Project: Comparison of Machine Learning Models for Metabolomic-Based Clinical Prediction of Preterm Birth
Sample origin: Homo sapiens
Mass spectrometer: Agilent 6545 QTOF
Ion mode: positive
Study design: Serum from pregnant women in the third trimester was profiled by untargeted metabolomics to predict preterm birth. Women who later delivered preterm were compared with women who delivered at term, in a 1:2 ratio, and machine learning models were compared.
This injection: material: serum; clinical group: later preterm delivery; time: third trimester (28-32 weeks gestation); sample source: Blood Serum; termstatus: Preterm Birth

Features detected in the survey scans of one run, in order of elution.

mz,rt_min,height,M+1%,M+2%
199.117,1.21,1.4e3,-,-
299.029,1.21,1.2e3,-,-
219.084,1.21,1.2e3,-,-
315.001,1.21,6.9e2,-,-
194.619,1.21,6.5e2,-,-
235.998,1.21,5.6e2,-,-
176.550,1.21,5.6e2,-,-
111.020,1.21,4.9e2,-,-
148.097,1.22,1.4e3,-,-
234.170,1.22,6.7e2,-,-
391.076,1.22,5.6e2,-,-
351.275,1.22,5.1e2,-,-
212.999,1.22,4.6e2,-,-
230.064,1.22,4.5e2,-,-
282.119,1.22,3.9e2,-,-
227.140,1.22,3.1e2,-,-
395.302,1.23,1.7e3,-,-
152.032,1.23,1.3e3,-,-
184.096,1.23,1.2e3,-,-
312.110,1.23,1.1e3,-,-
139.050,1.23,1.1e3,-,-
123.116,1.23,1.0e3,-,-
218.104,1.23,1.0e3,-,-
439.329,1.23,9.8e2,-,-
287.651,1.23,9.4e2,36,-
160.107,1.23,8.4e2,-,-
143.032,1.23,8.3e2,-,-
134.116,1.23,7.6e2,-,-
186.112,1.23,7.5e2,-,-
204.063,1.23,7.1e2,-,-
232.118,1.23,6.5e2,-,-
152.070,1.23,6.1e2,-,-
170.117,1.23,6.0e2,-,-
258.133,1.23,5.8e2,-,-
173.042,1.23,5.8e2,-,-
326.243,1.23,5.5e2,-,-
226.108,1.23,5.3e2,-,-
139.075,1.23,5.2e2,-,-
244.120,1.23,5.2e2,-,-
323.028,1.23,4.6e2,-,-
110.060,1.23,4.5e2,-,-
116.106,1.23,4.2e2,-,-
234.098,1.23,3.9e2,-,-
116.528,1.23,3.7e2,-,-
144.066,1.23,3.7e2,-,-
241.000,1.23,3.7e2,-,-
103.994,1.23,3.6e2,-,-
234.133,1.23,3.6e2,-,-
318.120,1.23,3.6e2,-,-
142.122,1.23,3.4e2,-,-
248.111,1.23,3.0e2,-,-
200.164,1.23,1.7e3,-,-
198.113,1.23,1.7e3,-,-
95.049,1.23,1.7e3,-,-
302.120,1.23,1.6e3,-,-
246.206,1.23,1.6e3,-,-
123.092,1.23,1.5e3,-,-
174.992,1.23,1.4e3,-,-
153.065,1.23,1.3e3,-,-
176.092,1.23,1.3e3,-,-
328.222,1.23,1.1e3,-,-
104.053,1.23,9.7e2,-,-
159.064,1.23,9.1e2,-,-
84.044,1.23,9.0e2,-,-
125.071,1.23,9.0e2,-,-
213.037,1.23,8.4e2,-,-
233.033,1.23,8.1e2,-,-
185.165,1.23,7.8e2,-,-
172.169,1.23,7.0e2,-,-
130.526,1.23,7.0e2,-,-
204.159,1.23,6.9e2,-,-
212.128,1.23,6.5e2,-,-
242.100,1.23,6.4e2,-,-
260.044,1.23,5.9e2,-,-
191.021,1.23,5.9e2,-,-
298.176,1.23,5.9e2,-,-
200.090,1.23,5.8e2,-,-
224.128,1.23,5.7e2,-,-
146.118,1.23,5.6e2,-,-
303.226,1.23,5.6e2,-,-
260.112,1.23,5.4e2,-,-
216.123,1.23,5.4e2,-,-
152.107,1.23,5.1e2,-,-
287.196,1.23,4.8e2,-,-
397.299,1.23,4.6e2,-,-
273.094,1.23,4.5e2,-,-
269.087,1.23,4.3e2,-,-
267.058,1.23,4.3e2,-,-
381.136,1.23,4.3e2,-,-
154.123,1.23,4.1e2,-,-
232.190,1.23,4.0e2,-,-
232.153,1.23,3.8e2,-,-
188.093,1.23,3.8e2,-,-
389.063,1.23,3.5e2,-,-
365.299,1.23,3.4e2,-,-
229.974,1.23,3.3e2,-,-
277.059,1.23,3.2e2,-,-
326.122,1.23,3.2e2,-,-
439.289,1.23,3.1e2,-,-
338.149,1.23,2.8e2,-,-
138.091,1.24,1.4e3,-,-
98.060,1.24,1.3e3,-,-
124.076,1.24,1.1e3,-,-
318.079,1.24,1.1e3,-,-
149.080,1.24,1.0e3,-,-
153.040,1.24,1.0e3,-,-
305.120,1.24,9.4e2,-,-
215.139,1.24,9.3e2,-,-
128.070,1.24,8.4e2,-,-
196.096,1.24,7.9e2,-,-
307.185,1.24,7.1e2,-,-
124.508,1.24,6.3e2,-,-
100.076,1.24,5.9e2,-,-
204.123,1.24,5.6e2,-,-
225.159,1.24,5.6e2,-,-
124.087,1.24,5.4e2,-,-
233.982,1.24,5.4e2,-,-
89.070,1.24,5.1e2,-,-
149.011,1.24,4.8e2,-,-
228.122,1.24,4.7e2,-,-
114.531,1.24,4.7e2,-,-
290.089,1.24,4.5e2,-,-
147.078,1.24,4.5e2,-,-
179.118,1.24,4.5e2,-,-
115.076,1.24,4.1e2,-,-
126.054,1.24,4.1e2,-,-
166.108,1.24,4.0e2,-,-
140.142,1.24,3.8e2,-,-
184.133,1.24,3.4e2,-,-
252.987,1.24,3.3e2,-,-
224.089,1.24,3.3e2,-,-
164.107,1.24,3.3e2,-,-
299.194,1.24,2.9e2,-,-
269.185,1.24,1.6e3,-,-
344.132,1.24,1.1e3,-,-
365.140,1.24,8.4e2,-,-
237.000,1.24,8.2e2,-,-
210.111,1.24,6.8e2,-,-
184.058,1.24,6.4e2,-,-
225.124,1.24,4.8e2,-,-
175.117,1.24,4.6e2,-,-
303.030,1.24,4.5e2,-,-
145.021,1.24,4.0e2,-,-
85.510,1.24,3.8e2,-,-
321.161,1.24,3.4e2,-,-
248.148,1.24,3.1e2,-,-
259.129,1.24,3.1e2,-,-
122.097,1.24,2.9e2,-,-
170.081,1.24,2.8e2,-,-
303.116,1.24,2.8e2,-,-
170.012,1.25,8.2e2,-,-
243.083,1.25,6.6e2,-,-
110.975,1.25,6.1e2,-,-
264.113,1.25,5.4e2,-,-
162.017,1.25,5.2e2,-,-
263.044,1.25,4.6e2,-,-
226.045,1.25,4.2e2,-,-
207.045,1.25,3.5e2,-,-
306.049,1.25,3.3e2,-,-
311.196,1.25,3.2e2,-,-
217.102,1.25,1.2e3,-,-
216.055,1.25,4.9e2,-,-
176.128,1.25,4.0e2,-,-
260.080,1.25,3.5e2,-,-
355.089,1.25,2.7e2,-,-
154.047,1.26,1.6e3,-,-
233.099,1.26,1.2e3,-,-
240.084,1.26,1.1e3,-,-
117.054,1.26,1.0e3,-,-
219.017,1.26,9.7e2,-,-
215.089,1.26,6.3e2,-,-
154.085,1.26,6.3e2,-,-
411.182,1.26,6.1e2,-,-
314.120,1.26,5.7e2,-,-
333.046,1.26,5.6e2,-,-
178.122,1.26,3.0e2,-,-
209.090,1.26,8.2e2,-,-
226.068,1.26,6.0e2,-,-
174.014,1.26,5.8e2,-,-
352.127,1.26,2.7e2,-,-
262.096,1.27,8.9e2,-,-
232.026,1.27,4.1e2,-,-
247.110,1.27,4.0e2,-,-
107.523,1.27,4.0e2,-,-
259.078,1.27,3.7e2,-,-
311.065,1.27,3.2e2,-,-
210.074,1.28,3.5e2,-,-
185.985,1.28,3.1e2,-,-
176.066,1.29,1.2e3,-,-
127.072,1.29,3.8e2,-,-
199.058,1.30,1.4e3,-,-
275.110,1.30,1.0e3,-,-
176.030,1.30,7.0e2,-,-
201.073,1.30,8.4e2,-,-
81.010,1.33,3.5e2,-,-
215.070,1.34,5.0e2,-,-
203.139,1.35,6.8e2,-,-
249.028,1.35,6.8e2,-,-
163.048,1.36,7.7e2,-,-
162.998,1.36,4.5e2,-,-
111.968,1.36,4.3e2,-,-
104.040,1.36,4.2e2,-,-
113.030,1.36,3.5e2,-,-
142.961,1.36,2.8e2,-,-
259.025,1.37,5.0e2,-,-
77.513,1.37,4.2e2,-,-
122.019,1.37,2.8e2,-,-
94.504,1.37,1.7e3,-,-
327.096,1.38,3.5e2,-,-
235.048,1.40,4.9e2,-,-
149.018,1.40,1.3e3,-,-
163.018,1.41,4.9e2,-,-
98.060,1.41,4.3e2,-,-
213.073,1.41,3.0e2,-,-
146.974,1.41,3.8e2,-,-
130.966,1.42,7.4e2,-,-
189.006,1.42,4.0e2,-,-
337.041,1.42,6.7e2,-,-
110.009,1.43,3.8e2,-,-
106.942,1.44,5.8e2,-,-
72.937,1.45,1.6e3,-,-
86.060,1.45,5.9e2,-,-
129.959,1.45,4.4e2,-,-
213.109,1.45,3.7e2,-,-
170.012,1.45,3.3e2,-,-
244.994,1.45,1.3e3,-,-
89.940,1.45,5.3e2,-,-
138.052,1.46,1.3e3,-,-
193.975,1.46,4.6e2,-,-
83.020,1.46,3.1e2,-,-
235.000,1.46,3.0e2,-,-
107.966,1.47,3.6e2,-,-
56.965,1.48,3.2e2,-,-
75.010,1.48,3.6e2,-,-
109.076,1.48,3.5e2,-,-
139.963,1.49,4.6e2,-,-
139.979,1.49,3.2e2,-,-
191.972,1.50,1.1e3,-,-
286.044,1.50,7.2e2,-,-
193.997,1.51,1.4e3,-,-
155.082,1.51,1.3e3,-,-
134.118,1.51,4.4e2,-,-
167.013,1.51,2.8e2,-,-
97.968,1.52,9.5e2,-,-
128.071,1.53,7.2e2,-,-
178.010,1.53,4.8e2,-,-
87.020,1.53,4.5e2,-,-
198.149,1.55,3.5e2,-,-
122.019,1.56,3.4e2,-,-
90.948,1.56,8.1e2,-,-
88.932,1.56,7.5e2,-,-
175.060,1.57,1.3e3,-,-
73.945,1.57,4.1e2,-,-
202.180,1.57,1.2e3,-,-
116.013,1.57,5.8e2,-,-
198.052,1.57,4.8e2,-,-
105.935,1.58,8.2e2,-,-
323.064,1.58,6.2e2,-,-
162.036,1.58,9.7e2,-,-
237.035,1.58,8.0e2,-,-
383.026,1.58,7.2e2,-,-
198.989,1.60,5.0e2,-,-
269.185,1.60,4.6e2,-,-
136.526,1.61,3.5e2,-,-
149.019,1.62,1.0e3,-,-
107.966,1.62,3.7e2,-,-
141.072,1.63,3.1e2,-,-
235.048,1.63,9.9e2,-,-
293.147,1.64,7.3e2,-,-
165.063,1.64,4.4e2,-,-
161.029,1.64,2.9e2,-,-
167.013,1.65,3.0e2,-,-
154.047,1.66,2.8e2,-,-
179.079,1.66,4.5e2,-,-
156.965,1.66,3.2e2,-,-
151.096,1.67,5.3e2,-,-
114.967,1.67,3.1e2,-,-
95.026,1.67,4.3e2,-,-
88.076,1.67,3.9e2,-,-
175.083,1.70,4.4e2,-,-
219.053,1.71,4.9e2,-,-
102.001,1.71,3.0e2,-,-
91.007,1.72,3.2e2,-,-
133.052,1.72,5.8e2,-,-
142.961,1.72,4.0e2,-,-
155.068,1.73,1.2e3,-,-
201.074,1.73,5.9e2,-,-
88.953,1.74,2.9e2,-,-
223.105,1.75,1.1e3,-,-
109.023,1.75,2.8e2,-,-
124.991,1.76,8.2e2,-,-
153.066,1.76,7.1e2,-,-
131.930,1.76,3.8e2,-,-
189.007,1.76,8.8e2,-,-
303.035,1.76,3.3e2,-,-
184.029,1.77,3.3e2,-,-
169.058,1.77,1.4e3,-,-
196.095,1.77,1.3e3,-,-
115.963,1.77,4.8e2,-,-
73.945,1.77,4.7e2,-,-
255.084,1.77,4.1e2,-,-
202.180,1.78,3.0e2,-,-
140.951,1.78,3.2e2,-,-
210.074,1.79,8.6e2,-,-
259.078,1.79,7.1e2,-,-
143.068,1.80,1.5e3,-,-
107.966,1.81,2.8e2,-,-
187.058,1.82,7.4e2,-,-
125.069,1.82,4.1e2,-,-
152.068,1.83,6.6e2,-,-
147.053,1.83,6.1e2,-,-
231.084,1.83,1.7e3,-,-
88.510,1.84,9.4e2,-,-
137.998,1.85,3.8e2,-,-
321.141,1.86,3.5e2,-,-
99.034,1.86,3.2e2,-,-
102.971,1.86,2.7e2,-,-
167.013,1.87,3.3e2,-,-
116.017,1.87,8.5e2,-,-
273.094,1.87,6.9e2,-,-
157.047,1.88,4.0e2,-,-
119.090,1.88,3.1e2,-,-
142.961,1.88,3.4e2,-,-
149.038,1.89,3.7e2,-,-
85.498,1.90,3.7e2,-,-
131.930,1.90,2.9e2,-,-
253.118,1.91,1.2e3,-,-
204.123,1.91,4.7e2,-,-
182.079,1.91,4.0e2,-,-
100.076,1.92,7.4e2,-,-
163.018,1.92,3.0e2,-,-
91.006,1.92,3.6e2,-,-
140.951,1.92,3.0e2,-,-
90.091,1.93,7.2e2,-,-
112.530,1.93,2.9e2,-,-
113.523,1.94,1.2e3,-,-
139.034,1.94,1.0e3,-,-
231.017,1.94,4.0e2,-,-
124.991,1.94,4.0e2,-,-
277.058,1.94,3.6e2,-,-
151.036,1.94,2.9e2,-,-
122.097,1.95,4.1e2,-,-
147.003,1.95,1.7e3,-,-
189.014,1.95,1.2e3,-,-
183.063,1.97,7.7e2,-,-
201.074,1.97,6.3e2,-,-
289.125,1.97,4.3e2,-,-
203.053,1.99,3.0e2,-,-
187.094,2.00,3.4e2,-,-
234.133,2.01,3.6e2,-,-
242.100,2.02,4.3e2,-,-
88.075,2.02,3.6e2,-,-
170.154,2.02,3.2e2,-,-
294.154,2.03,8.0e2,-,-
101.116,2.03,2.7e2,-,-
144.048,2.03,9.5e2,-,-
145.035,2.04,6.8e2,-,-
180.064,2.04,2.7e2,-,-
159.065,2.04,3.0e2,-,-
91.007,2.06,2.8e2,-,-
162.091,2.06,4.6e2,-,-
167.013,2.08,3.3e2,-,-
240.084,2.08,4.9e2,-,-
273.094,2.09,2.8e2,-,-
90.976,2.09,5.8e2,-,-
281.090,2.09,2.8e2,-,-
202.180,2.09,2.7e2,-,-
127.073,2.10,8.5e2,-,-
215.089,2.10,6.2e2,-,-
124.076,2.10,3.1e2,-,-
227.052,2.11,8.8e2,-,-
267.134,2.11,3.4e2,-,-
107.966,2.13,3.8e2,-,-
110.009,2.13,5.8e2,-,-
189.073,2.15,3.0e2,-,-
275.110,2.16,4.5e2,-,-
186.074,2.17,4.9e2,-,-
88.953,2.17,2.8e2,-,-
141.072,2.17,2.7e2,-,-
216.196,2.18,3.7e2,-,-
132.053,2.18,7.0e2,-,-
201.074,2.18,4.1e2,-,-
320.095,2.19,5.6e2,-,-
139.036,2.19,7.5e2,-,-
61.508,2.20,2.7e2,-,-
98.518,2.21,9.4e2,-,-
124.028,2.21,8.0e2,-,-
247.049,2.21,6.0e2,-,-
163.018,2.21,3.4e2,-,-
155.001,2.21,1.4e3,-,-
228.067,2.21,6.2e2,-,-
334.173,2.21,3.5e2,-,-
99.044,2.22,6.1e2,-,-
111.968,2.22,3.6e2,-,-
90.008,2.23,1.1e3,-,-
258.094,2.23,2.8e2,-,-
158.003,2.24,1.4e3,-,-
169.047,2.24,3.9e2,-,-
247.129,2.24,3.6e2,-,-
102.970,2.24,3.0e2,-,-
